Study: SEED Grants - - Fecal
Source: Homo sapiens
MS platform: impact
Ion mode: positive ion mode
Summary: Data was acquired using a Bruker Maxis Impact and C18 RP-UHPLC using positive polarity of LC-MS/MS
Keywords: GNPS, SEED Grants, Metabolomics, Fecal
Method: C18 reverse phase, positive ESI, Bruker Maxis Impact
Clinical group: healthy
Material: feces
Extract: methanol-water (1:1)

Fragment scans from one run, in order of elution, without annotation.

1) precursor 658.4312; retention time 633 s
158.9600 <5%>
216.9192 <8%>
226.9481 <16%>
609.3953 <7%>
609.7380 <22%>
610.0666 <23%>
610.3978 <8%>
634.0803 <5%>
638.4095 <8%>
638.6523 <4%>
656.4103 <4%>
656.6620 <8%>
656.9157 <5%>
658.4317 <100%>

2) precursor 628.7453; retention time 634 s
117.0880 <1%>
158.9599 <3%>
216.9194 <2%>
226.9468 <4%>
389.2459 <2%>
438.2780 <2%>
447.2881 <2%>
505.3248 <1%>
609.4008 <41%>
609.7344 <39%>
610.0685 <23%>
610.4064 <6%>
610.7357 <3%>
628.7468 <100%>

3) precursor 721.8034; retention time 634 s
173.1492 <5%>
216.9162 <6%>
226.9461 <17%>
701.4473 <6%>
701.7841 <8%>
718.2188 <9%>
718.4665 <10%>
718.7175 <6%>
718.9648 <7%>
719.2115 <14%>
719.4554 <15%>
719.7024 <6%>
720.2130 <5%>
721.8051 <100%>

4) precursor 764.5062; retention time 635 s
216.9193 <4%>
226.9475 <13%>
467.2982 <4%>
727.4938 <37%>
727.9960 <32%>
728.4963 <18%>
744.8269 <22%>
745.1638 <24%>
745.5005 <14%>
745.8282 <7%>
760.8215 <7%>
761.1564 <7%>
761.4956 <5%>
764.5106 <100%>

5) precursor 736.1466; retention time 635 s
158.9604 <16%>
226.9468 <57%>
265.9556 <7%>
716.1255 <9%>
716.4607 <10%>
716.7954 <13%>
719.2045 <7%>
719.4636 <6%>
733.4636 <7%>
733.7167 <11%>
733.9637 <10%>
734.2202 <6%>
734.4675 <9%>
736.1456 <100%>

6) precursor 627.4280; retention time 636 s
158.9593 <39%>
216.9192 <41%>
226.9469 <90%>
389.2385 <38%>
438.2769 <40%>
447.2834 <49%>
496.3198 <40%>
505.3224 <50%>
563.3612 <54%>
609.3972 <100%>
609.7330 <78%>
610.0678 <44%>
624.0741 <50%>
624.4005 <35%>

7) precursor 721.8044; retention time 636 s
226.9457 <12%>
686.1821 <5%>
701.4446 <5%>
701.7832 <7%>
702.1216 <6%>
708.1931 <5%>
718.2132 <6%>
718.4574 <6%>
718.7137 <6%>
718.9573 <11%>
719.2018 <13%>
719.4523 <7%>
719.6988 <6%>
721.8023 <100%>

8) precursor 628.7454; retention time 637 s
389.2419 <1%>
409.2578 <1%>
438.2798 <1%>
447.2802 <1%>
467.2960 <1%>
496.3176 <1%>
505.3224 <1%>
563.3617 <1%>
609.3983 <1%>
609.7360 <1%>
610.0681 <1%>
621.4016 <1%>
628.7449 <100%>

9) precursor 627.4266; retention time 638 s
226.9456 <50%>
371.2333 <35%>
380.2356 <45%>
389.2404 <74%>
409.2584 <51%>
438.2794 <57%>
438.7809 <36%>
447.2806 <100%>
467.2993 <50%>
496.3181 <53%>
505.3223 <62%>
563.3624 <54%>
621.4027 <75%>
624.0156 <41%>

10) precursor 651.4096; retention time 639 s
226.9463 <4%>
337.0967 <5%>
628.0771 <3%>
628.4062 <4%>
628.7455 <88%>
629.0799 <100%>
629.4139 <66%>
629.7484 <25%>
630.0839 <9%>
630.4127 <4%>
648.4256 <3%>
648.6726 <3%>
649.4240 <3%>
649.6636 <4%>

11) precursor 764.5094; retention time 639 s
158.9603 <2%>
226.9465 <8%>
438.7792 <2%>
467.2998 <2%>
706.7960 <2%>
727.4890 <2%>
727.9888 <3%>
744.8266 <6%>
745.1646 <4%>
745.4827 <2%>
746.1733 <2%>
761.1478 <2%>
761.4846 <3%>
764.5088 <100%>

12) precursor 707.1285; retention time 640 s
129.9846 <4%>
158.9601 <7%>
226.9473 <13%>
265.9583 <6%>
365.1212 <4%>
628.7436 <5%>
686.6853 <3%>
686.7787 <6%>
687.1061 <8%>
687.4424 <8%>
703.9462 <4%>
704.1884 <4%>
705.4095 <5%>
707.1273 <100%>

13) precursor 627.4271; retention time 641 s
313.1901 <34%>
351.2177 <37%>
371.2324 <35%>
380.2351 <46%>
389.2404 <75%>
409.2571 <52%>
438.2772 <51%>
447.2808 <100%>
467.2965 <45%>
496.3190 <41%>
505.3211 <80%>
563.3610 <69%>
621.4003 <85%>
622.4034 <31%>

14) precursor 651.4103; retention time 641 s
337.0973 <3%>
628.0735 <2%>
628.4121 <3%>
628.7460 <85%>
629.0805 <100%>
629.4146 <62%>
629.7477 <28%>
630.0847 <8%>
630.4130 <2%>

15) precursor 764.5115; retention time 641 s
218.9160 <2%>
226.9460 <6%>
409.2575 <2%>
438.2762 <2%>
467.2956 <2%>
496.3170 <2%>
554.3593 <2%>
699.4811 <2%>
737.4760 <2%>
744.8308 <3%>
745.1573 <4%>
745.4875 <4%>
761.1648 <2%>
764.5087 <100%>

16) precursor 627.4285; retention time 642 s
117.0885 <41%>
380.2369 <40%>
389.2413 <92%>
409.2559 <63%>
438.2776 <63%>
438.7786 <35%>
447.2814 <100%>
467.2979 <73%>
496.3177 <42%>
505.3217 <83%>
525.3371 <40%>
563.3606 <92%>
621.4017 <90%>
622.4034 <39%>

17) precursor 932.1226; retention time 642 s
99.0789 <1%>
117.0878 <2%>
186.1201 <1%>
226.9492 <2%>
389.2449 <1%>
447.2785 <1%>
505.3195 <1%>
621.4035 <1%>
679.4479 <1%>
737.4845 <1%>
795.5169 <1%>
853.5661 <1%>
930.6208 <2%>
932.1245 <100%>

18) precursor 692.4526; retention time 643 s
158.9598 <7%>
216.9179 <11%>
226.9466 <21%>
265.9541 <5%>
628.7453 <10%>
629.0785 <9%>
672.0975 <8%>
672.4305 <8%>
672.7732 <5%>
674.9213 <8%>
675.1725 <6%>
689.4291 <7%>
689.6815 <5%>
692.4514 <100%>

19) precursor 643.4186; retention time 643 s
115.0749 <4%>
129.9848 <4%>
158.9628 <7%>
216.9168 <5%>
226.9445 <9%>
525.3417 <5%>
618.7283 <6%>
619.0442 <4%>
628.7469 <19%>
629.0814 <17%>
640.4009 <4%>
641.4301 <4%>
641.9066 <18%>
643.4214 <100%>

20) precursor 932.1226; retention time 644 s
117.0885 <1%>
157.0994 <1%>
226.9452 <2%>
389.2404 <1%>
447.2808 <1%>
505.3217 <2%>
563.3631 <1%>
621.4088 <1%>
679.4447 <1%>
737.4813 <2%>
795.5306 <1%>
853.5676 <1%>
930.6041 <1%>
932.1239 <100%>

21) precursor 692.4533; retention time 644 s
158.9610 <7%>
216.9168 <11%>
226.9454 <19%>
265.9550 <5%>
628.7458 <10%>
629.0787 <9%>
672.4319 <8%>
674.9250 <5%>
675.1813 <6%>
675.4293 <9%>
689.4346 <6%>
689.6863 <9%>
689.9449 <5%>
692.4536 <100%>

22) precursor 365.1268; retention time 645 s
90.9747 <100%>
129.9829 <6%>
158.9605 <85%>
226.9456 <27%>
365.1265 <56%>

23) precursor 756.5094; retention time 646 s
117.0878 <2%>
173.1502 <2%>
175.1295 <2%>
226.9438 <4%>
265.9565 <2%>
380.2440 <2%>
467.2994 <2%>
496.3199 <2%>
525.3378 <2%>
735.8007 <2%>
754.4874 <4%>
754.7389 <2%>
754.9836 <4%>
756.5109 <100%>

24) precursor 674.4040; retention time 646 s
129.9843 <10%>
158.9604 <8%>
226.9464 <12%>
265.9560 <14%>
628.7477 <77%>
629.0788 <100%>
629.4170 <58%>
629.7502 <20%>
630.0775 <11%>
648.4286 <13%>
648.7659 <10%>
672.0974 <71%>
672.4337 <78%>
672.7703 <49%>

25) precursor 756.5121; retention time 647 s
216.9174 <2%>
226.9460 <4%>
380.2358 <2%>
409.2569 <2%>
438.2751 <2%>
467.2945 <2%>
496.3188 <2%>
554.8609 <2%>
735.4761 <2%>
735.8094 <3%>
754.4818 <2%>
754.7404 <2%>
754.9846 <3%>
756.5107 <100%>

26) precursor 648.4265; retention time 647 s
337.0967 <4%>
628.7457 <100%>
629.0809 <93%>
629.4163 <51%>
629.7490 <19%>
630.0854 <6%>
648.4281 <38%>

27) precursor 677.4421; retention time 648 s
226.9464 <14%>
265.9548 <12%>
365.1266 <13%>
628.7445 <68%>
629.0806 <100%>
629.4155 <69%>
629.7489 <20%>
630.0857 <12%>
674.9254 <22%>
675.1791 <37%>
675.4304 <31%>
675.6785 <18%>
675.9331 <12%>
677.4423 <98%>

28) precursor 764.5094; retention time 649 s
226.9455 <3%>
389.2439 <1%>
409.2593 <2%>
438.2773 <2%>
447.2845 <1%>
467.3024 <2%>
467.8041 <2%>
496.3158 <2%>
525.3386 <1%>
737.4818 <1%>
740.8146 <2%>
741.1472 <3%>
741.4797 <1%>
764.5095 <100%>

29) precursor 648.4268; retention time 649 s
117.0888 <2%>
158.9610 <2%>
226.9478 <2%>
337.0969 <4%>
447.2799 <2%>
621.4027 <1%>
628.6610 <1%>
628.7466 <72%>
629.0814 <62%>
629.4147 <34%>
629.7499 <13%>
630.0844 <5%>
648.4265 <100%>

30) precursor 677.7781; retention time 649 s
226.9462 <8%>
365.1285 <15%>
628.7464 <25%>
629.0817 <48%>
629.4158 <45%>
629.7468 <13%>
664.1762 <10%>
674.4368 <10%>
674.9296 <27%>
675.1795 <32%>
675.4272 <31%>
675.6823 <17%>
675.9244 <11%>
677.7795 <100%>

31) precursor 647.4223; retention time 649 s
226.9445 <3%>
337.0953 <6%>
371.2332 <3%>
389.2468 <5%>
409.2569 <4%>
438.2808 <4%>
447.2818 <5%>
467.3022 <7%>
628.7457 <100%>
629.0796 <97%>
629.4156 <40%>
629.7529 <17%>
630.0881 <4%>
647.4220 <36%>

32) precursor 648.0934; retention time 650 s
313.1918 <1%>
337.0990 <2%>
380.2377 <1%>
409.2599 <2%>
438.2790 <1%>
447.2821 <2%>
505.3234 <1%>
621.4051 <1%>
628.7479 <25%>
629.0815 <24%>
629.4171 <15%>
629.7490 <4%>
630.0878 <2%>
648.0927 <100%>

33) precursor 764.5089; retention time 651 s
226.9455 <2%>
380.2357 <1%>
409.2585 <2%>
438.2779 <2%>
467.2975 <2%>
467.8045 <1%>
496.3176 <2%>
496.8153 <1%>
525.3417 <1%>
679.4402 <1%>
740.8151 <2%>
741.1535 <4%>
741.4850 <2%>
764.5094 <100%>

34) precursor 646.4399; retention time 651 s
380.2370 <14%>
389.2414 <13%>
409.2586 <14%>
438.2758 <13%>
447.2787 <15%>
467.2977 <13%>
496.3194 <11%>
505.3225 <15%>
628.7451 <100%>
629.0801 <69%>
629.4188 <26%>
643.0821 <14%>
643.4218 <14%>
643.7557 <12%>

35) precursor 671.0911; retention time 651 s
226.9468 <14%>
265.9566 <9%>
628.7507 <16%>
629.0851 <12%>
629.4194 <8%>
647.4170 <9%>
647.7594 <7%>
648.0933 <100%>
648.4285 <83%>
648.7617 <71%>
649.0958 <29%>
649.4319 <13%>
651.6838 <11%>
651.9291 <6%>

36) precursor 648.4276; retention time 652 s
337.0967 <1%>
380.2397 <1%>
389.2412 <1%>
409.2574 <1%>
438.2797 <1%>
447.2843 <1%>
467.2993 <1%>
505.3219 <1%>
563.3634 <1%>
628.7470 <7%>
629.0798 <7%>
629.4139 <3%>
629.7521 <1%>
648.4275 <100%>

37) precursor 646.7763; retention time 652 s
337.0952 <21%>
351.2165 <18%>
389.2382 <25%>
409.2591 <25%>
438.2791 <18%>
447.2836 <41%>
467.2989 <26%>
496.3190 <20%>
505.3222 <25%>
563.3621 <28%>
621.4094 <27%>
628.7461 <100%>
629.0820 <72%>
629.4106 <39%>

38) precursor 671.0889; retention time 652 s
158.9617 <4%>
226.9465 <9%>
265.9555 <6%>
628.7474 <6%>
629.0762 <5%>
647.4211 <10%>
647.7569 <7%>
648.0939 <100%>
648.4279 <100%>
648.7634 <73%>
649.0952 <32%>
649.4291 <11%>
667.6768 <4%>
667.9161 <4%>

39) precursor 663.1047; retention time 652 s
129.9846 <3%>
158.9619 <10%>
226.9458 <21%>
265.9590 <6%>
309.2744 <3%>
628.7432 <5%>
639.0801 <3%>
648.0992 <3%>
648.4219 <5%>
660.4178 <6%>
660.9197 <4%>
661.3765 <6%>
661.4413 <5%>
663.1030 <100%>

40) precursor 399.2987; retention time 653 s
90.9745 <6%>
129.9848 <42%>
158.9612 <5%>
197.9691 <9%>
397.2829 <5%>
399.2986 <100%>

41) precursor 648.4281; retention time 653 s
380.2383 <1%>
389.2429 <1%>
409.2586 <1%>
438.2800 <1%>
447.2808 <1%>
467.3002 <1%>
496.3199 <1%>
505.3239 <1%>
563.3611 <1%>
621.4062 <1%>
628.7447 <2%>
629.0790 <1%>
629.4141 <1%>
648.4279 <100%>

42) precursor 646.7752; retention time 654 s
380.2379 <61%>
389.2414 <54%>
409.2588 <65%>
438.2786 <74%>
438.7811 <44%>
447.2843 <100%>
467.2956 <67%>
496.3174 <43%>
505.3211 <58%>
525.3391 <45%>
563.3652 <81%>
621.4037 <83%>
628.7477 <70%>
629.0818 <93%>

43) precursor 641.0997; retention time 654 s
117.0886 <31%>
380.2402 <41%>
389.2419 <51%>
409.2585 <71%>
438.2781 <62%>
438.7785 <32%>
447.2825 <52%>
467.3003 <65%>
496.3205 <45%>
505.3235 <44%>
621.4047 <32%>
638.0777 <80%>
638.4130 <100%>
638.7451 <58%>

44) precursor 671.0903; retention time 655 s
226.9460 <3%>
265.9569 <3%>
647.4203 <4%>
647.7562 <4%>
648.0934 <95%>
648.4282 <100%>
648.7620 <64%>
649.0975 <31%>
649.4317 <10%>
649.7649 <4%>
651.6794 <2%>
651.9310 <2%>
667.6762 <2%>
667.9240 <2%>

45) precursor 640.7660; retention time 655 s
380.2399 <58%>
389.2425 <56%>
409.2598 <66%>
409.7591 <45%>
438.2791 <83%>
438.7816 <39%>
447.2828 <82%>
467.2974 <72%>
467.8007 <43%>
496.3184 <75%>
505.3217 <38%>
638.0782 <69%>
638.4127 <100%>
638.7493 <63%>

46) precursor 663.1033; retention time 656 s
90.9751 <6%>
117.0884 <4%>
158.9598 <11%>
216.9181 <5%>
226.9469 <21%>
265.9568 <8%>
628.7604 <4%>
638.0797 <4%>
645.9148 <4%>
648.0909 <7%>
648.4269 <14%>
660.4263 <4%>
660.6630 <6%>
663.1039 <100%>

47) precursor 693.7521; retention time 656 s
158.9611 <8%>
216.9178 <11%>
226.9462 <28%>
265.9579 <5%>
647.4208 <6%>
648.0927 <100%>
648.4278 <87%>
648.7626 <67%>
649.0969 <25%>
649.4319 <11%>
678.6789 <6%>
691.4486 <55%>
691.7827 <64%>
692.1179 <52%>

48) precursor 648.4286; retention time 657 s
389.2434 <1%>
409.2593 <1%>
438.2776 <1%>
447.2834 <1%>
467.2997 <1%>
496.3189 <1%>
505.3239 <1%>
563.3644 <1%>
621.4081 <1%>
648.4283 <100%>

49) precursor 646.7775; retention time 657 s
313.1927 <36%>
331.2022 <42%>
380.2385 <47%>
389.2427 <73%>
409.2608 <80%>
438.2792 <68%>
438.7810 <41%>
447.2843 <100%>
467.2975 <72%>
496.3188 <50%>
505.3220 <79%>
525.3399 <43%>
563.3638 <71%>
621.4031 <82%>

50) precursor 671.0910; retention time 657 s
648.0942 <92%>
648.4288 <100%>
648.7624 <64%>
649.0971 <31%>
649.4324 <12%>
649.7667 <3%>

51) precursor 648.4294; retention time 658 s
389.2431 <1%>
409.2587 <1%>
438.2788 <1%>
447.2830 <1%>
467.2989 <1%>
505.3228 <1%>
563.3644 <1%>
621.4052 <1%>
648.4291 <100%>

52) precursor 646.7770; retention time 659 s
117.0886 <40%>
331.2035 <39%>
380.2394 <54%>
389.2435 <80%>
409.2587 <69%>
438.2789 <78%>
447.2828 <100%>
467.3003 <77%>
496.3187 <63%>
505.3240 <71%>
525.3411 <39%>
563.3635 <84%>
621.4055 <98%>
622.4111 <39%>

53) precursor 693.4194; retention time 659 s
216.9170 <6%>
226.9465 <12%>
648.0961 <96%>
648.4306 <100%>
648.7646 <80%>
649.0975 <34%>
649.4337 <10%>
678.6816 <5%>
689.6973 <5%>
689.9460 <8%>
690.1911 <6%>
690.4576 <7%>
691.4494 <35%>
691.7827 <39%>

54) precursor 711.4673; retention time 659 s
158.9611 <4%>
226.9472 <11%>
265.9574 <6%>
648.0964 <21%>
648.4335 <16%>
648.7636 <9%>
691.4508 <7%>
691.7843 <8%>
692.1180 <5%>
692.9393 <4%>
708.4819 <6%>
709.4739 <13%>
709.7247 <24%>
711.4689 <100%>

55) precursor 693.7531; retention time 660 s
216.9186 <6%>
226.9473 <12%>
648.0938 <100%>
648.4294 <88%>
648.7657 <55%>
649.0954 <29%>
649.4362 <8%>
649.7701 <3%>
667.4432 <3%>
667.7809 <4%>
690.1909 <8%>
691.4481 <27%>
691.7819 <32%>
692.1171 <24%>

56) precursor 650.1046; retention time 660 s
648.0941 <92%>
648.4286 <100%>

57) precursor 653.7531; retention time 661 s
226.9490 <13%>
243.9348 <5%>
337.0982 <15%>
628.7558 <4%>
629.0795 <6%>
648.7583 <5%>
649.7592 <8%>
650.1031 <18%>
650.4324 <13%>
651.4305 <65%>
651.6840 <100%>
651.9349 <83%>
652.1844 <42%>
653.7551 <10%>

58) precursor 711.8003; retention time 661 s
226.9455 <8%>
265.9582 <5%>
648.0953 <27%>
648.4250 <30%>
648.7663 <12%>
649.0972 <5%>
667.7789 <5%>
691.4475 <10%>
708.4682 <6%>
709.4710 <15%>
709.7253 <13%>
709.9691 <13%>
710.2293 <9%>
711.8013 <100%>

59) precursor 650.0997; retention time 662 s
648.0934 <90%>
648.4279 <100%>

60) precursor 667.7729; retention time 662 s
226.9474 <3%>
648.0946 <100%>
648.4286 <95%>
648.7625 <50%>
649.0974 <20%>
649.4313 <6%>
667.7761 <8%>

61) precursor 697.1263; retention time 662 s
158.9599 <5%>
226.9465 <18%>
648.0924 <51%>
648.4295 <100%>
648.7631 <77%>
649.0977 <34%>
649.4311 <12%>
649.7602 <5%>
678.4296 <5%>
678.6919 <6%>
678.9351 <6%>
695.2178 <5%>
695.4619 <5%>
697.1274 <43%>

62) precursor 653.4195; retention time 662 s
158.9614 <7%>
226.9458 <17%>
337.0979 <17%>
628.7416 <7%>
648.4300 <7%>
648.7593 <11%>
649.0986 <15%>
649.4329 <28%>
649.7654 <72%>
650.1011 <55%>
650.4355 <22%>
651.4322 <76%>
651.6812 <100%>
653.4204 <26%>

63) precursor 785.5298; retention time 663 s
226.9462 <12%>
648.0964 <5%>
648.4259 <6%>
760.1644 <3%>
760.5011 <4%>
760.8210 <4%>
764.1757 <66%>
764.5121 <79%>
764.8462 <45%>
765.1799 <25%>
765.5146 <10%>
783.5291 <7%>
783.8587 <10%>
785.5339 <100%>

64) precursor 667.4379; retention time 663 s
158.9614 <3%>
226.9481 <3%>
648.0963 <99%>
648.4298 <100%>
648.7648 <53%>
649.0986 <21%>
649.4329 <6%>
667.4405 <24%>

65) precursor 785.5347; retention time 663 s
226.9482 <8%>
648.1000 <5%>
760.1633 <5%>
760.4973 <6%>
760.8388 <4%>
761.1677 <4%>
764.1779 <53%>
764.5107 <65%>
764.8460 <43%>
765.1819 <18%>
765.5120 <7%>
783.5245 <9%>
783.8606 <11%>
785.5345 <100%>

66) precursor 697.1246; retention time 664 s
158.9612 <5%>
226.9465 <15%>
648.0974 <45%>
648.4308 <100%>
648.7651 <86%>
649.0967 <37%>
649.4346 <13%>
649.7705 <5%>
678.4288 <5%>
678.6863 <12%>
678.9317 <5%>
695.2104 <5%>
695.4620 <6%>
697.1281 <59%>

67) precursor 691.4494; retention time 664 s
226.9469 <15%>
648.0964 <85%>
648.4294 <100%>
648.7656 <59%>
649.0956 <29%>
666.7731 <11%>
667.4443 <60%>
667.7764 <59%>
668.1098 <23%>
668.4473 <11%>
689.4374 <21%>
689.6898 <25%>
689.9442 <27%>
691.4492 <43%>

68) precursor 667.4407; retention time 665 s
158.9611 <3%>
226.9473 <5%>
648.0961 <100%>
648.4307 <93%>
648.7645 <56%>
649.0994 <21%>
649.4343 <6%>
649.7675 <2%>
667.4428 <62%>

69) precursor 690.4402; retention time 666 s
216.9172 <8%>
226.9466 <19%>
648.0970 <73%>
648.4316 <75%>
648.7629 <38%>
649.0963 <14%>
649.4394 <8%>
666.7635 <19%>
667.1020 <15%>
667.4419 <100%>
667.7775 <82%>
668.1106 <66%>
668.4458 <30%>
668.7759 <11%>

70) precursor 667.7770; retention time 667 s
158.9622 <1%>
226.9473 <4%>
438.2791 <1%>
447.2843 <1%>
621.4058 <1%>
648.0960 <45%>
648.4311 <39%>
648.7651 <20%>
649.0982 <7%>
649.4314 <2%>
651.6851 <1%>
665.9528 <1%>
666.1986 <1%>
667.7775 <100%>

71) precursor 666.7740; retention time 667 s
226.9469 <10%>
409.2599 <4%>
438.2783 <4%>
447.2858 <4%>
648.0950 <100%>
648.4301 <99%>
648.7635 <53%>
649.0975 <19%>
649.4326 <6%>
663.1868 <4%>
663.4438 <12%>
663.6801 <6%>
664.4474 <6%>
666.7708 <55%>

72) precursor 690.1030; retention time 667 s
158.9612 <5%>
216.9190 <4%>
226.9473 <9%>
648.0963 <20%>
648.4316 <21%>
648.7656 <11%>
649.1050 <5%>
666.7733 <11%>
667.1066 <10%>
667.4432 <94%>
667.7778 <100%>
668.1111 <68%>
668.4461 <33%>
668.7801 <15%>

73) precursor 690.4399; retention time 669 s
216.9196 <4%>
226.9472 <9%>
648.0967 <9%>
648.4320 <7%>
648.7704 <5%>
666.7718 <8%>
667.1036 <8%>
667.4427 <95%>
667.7775 <100%>
668.1116 <58%>
668.4461 <31%>
668.7832 <12%>
669.1141 <2%>

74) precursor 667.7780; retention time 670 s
226.9476 <1%>
389.2450 <1%>
409.2606 <1%>
438.2792 <1%>
447.2842 <1%>
467.2997 <1%>
505.3243 <1%>
621.4053 <1%>
648.0975 <4%>
648.4323 <3%>
648.7657 <2%>
649.1031 <1%>
666.1970 <1%>
667.7783 <100%>

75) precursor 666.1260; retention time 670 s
226.9479 <48%>
389.2478 <30%>
409.2591 <38%>
438.2789 <29%>
447.2839 <39%>
467.3012 <37%>
505.3297 <31%>
563.3643 <31%>
621.4051 <29%>
648.0967 <100%>
648.4308 <88%>
648.7621 <37%>
663.1819 <29%>
663.4487 <42%>

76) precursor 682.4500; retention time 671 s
226.9470 <6%>
365.1304 <8%>
657.4316 <6%>
657.7642 <6%>
667.4377 <10%>
667.6747 <8%>
667.7783 <8%>
667.9310 <8%>
678.9333 <16%>
679.1872 <11%>
679.4412 <8%>
680.4597 <18%>
680.7041 <25%>
682.4534 <100%>

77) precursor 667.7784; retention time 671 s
389.2439 <1%>
409.2596 <1%>
438.2797 <1%>
447.2853 <1%>
467.3024 <1%>
496.3221 <1%>
496.8252 <1%>
505.3250 <1%>
563.3648 <1%>
621.4066 <1%>
648.0972 <1%>
648.4315 <1%>
648.7660 <1%>
667.7783 <100%>

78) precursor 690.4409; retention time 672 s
226.9472 <2%>
666.7684 <3%>
667.4437 <93%>
667.7786 <100%>
668.1124 <64%>
668.4482 <31%>
668.7815 <12%>
669.1151 <4%>

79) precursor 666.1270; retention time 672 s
226.9474 <80%>
380.2392 <61%>
389.2447 <74%>
409.2597 <75%>
438.2807 <89%>
447.2846 <100%>
467.2997 <86%>
496.3228 <64%>
505.3226 <70%>
563.3681 <68%>
621.4096 <85%>
648.0942 <59%>
648.4307 <55%>
663.4418 <91%>

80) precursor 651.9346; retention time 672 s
158.9622 <2%>
226.9490 <4%>
337.0991 <6%>
648.0947 <11%>
648.4307 <100%>
648.7667 <85%>
649.0991 <37%>
649.4357 <12%>
649.7676 <5%>
651.9367 <21%>

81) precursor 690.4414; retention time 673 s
667.4449 <95%>
667.7794 <100%>
668.1138 <66%>
668.4477 <31%>
668.7818 <12%>
669.1193 <3%>

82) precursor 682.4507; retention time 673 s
158.9611 <4%>
226.9479 <13%>
337.0961 <6%>
365.1290 <12%>
657.4255 <5%>
657.7612 <4%>
667.4435 <21%>
667.6722 <4%>
667.7828 <15%>
668.1107 <8%>
679.4381 <8%>
680.4579 <21%>
680.7035 <25%>
682.4535 <100%>

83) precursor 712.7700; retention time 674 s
667.4462 <90%>
667.7794 <100%>
668.1164 <71%>
668.4470 <33%>
668.7849 <14%>
692.9462 <7%>
709.4823 <7%>
709.7315 <11%>
710.2355 <7%>
710.4684 <14%>
710.7171 <11%>
710.8000 <33%>
710.9614 <11%>
711.1329 <37%>

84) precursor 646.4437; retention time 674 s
129.9865 <55%>
226.9451 <51%>
265.9596 <70%>
337.1001 <88%>
380.2402 <24%>
389.2411 <31%>
447.2862 <24%>
467.3028 <24%>
496.3134 <34%>
563.3673 <32%>
643.0901 <55%>
643.4229 <100%>
643.7504 <62%>
644.7648 <25%>

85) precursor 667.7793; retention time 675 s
389.2449 <1%>
409.2599 <1%>
438.2803 <1%>
447.2838 <1%>
467.3019 <1%>
496.3218 <1%>
505.3259 <1%>
563.3674 <1%>
621.4083 <1%>
667.7792 <100%>

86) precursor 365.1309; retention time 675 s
90.9756 <100%>
158.9622 <85%>
226.9483 <29%>
365.1293 <40%>

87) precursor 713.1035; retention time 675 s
667.4460 <100%>
667.7800 <95%>
668.1163 <67%>
668.4464 <31%>
668.7840 <13%>
669.1183 <5%>
709.7282 <7%>
709.9791 <8%>
710.4688 <5%>
710.7188 <9%>
710.8022 <21%>
710.9696 <9%>
711.1354 <28%>
711.4672 <22%>

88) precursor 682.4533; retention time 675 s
158.9626 <5%>
226.9473 <11%>
270.9719 <6%>
337.0990 <7%>
365.1282 <11%>
651.9250 <5%>
667.4445 <17%>
667.7789 <15%>
668.1133 <11%>
679.4347 <5%>
680.4559 <19%>
680.7099 <28%>
680.9531 <32%>
682.4517 <100%>

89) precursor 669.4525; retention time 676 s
667.4443 <88%>
667.7787 <100%>

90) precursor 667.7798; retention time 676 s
389.2445 <1%>
409.2598 <1%>
438.2807 <1%>
447.2854 <1%>
467.3018 <1%>
505.3268 <1%>
563.3676 <1%>
621.4069 <1%>
667.7795 <100%>

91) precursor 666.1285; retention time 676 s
380.2389 <53%>
389.2443 <78%>
409.2607 <88%>
438.2809 <76%>
438.7815 <49%>
447.2859 <100%>
467.3015 <79%>
467.8044 <44%>
496.3205 <64%>
505.3250 <72%>
525.3416 <61%>
563.3665 <75%>
621.4099 <90%>
663.4462 <57%>
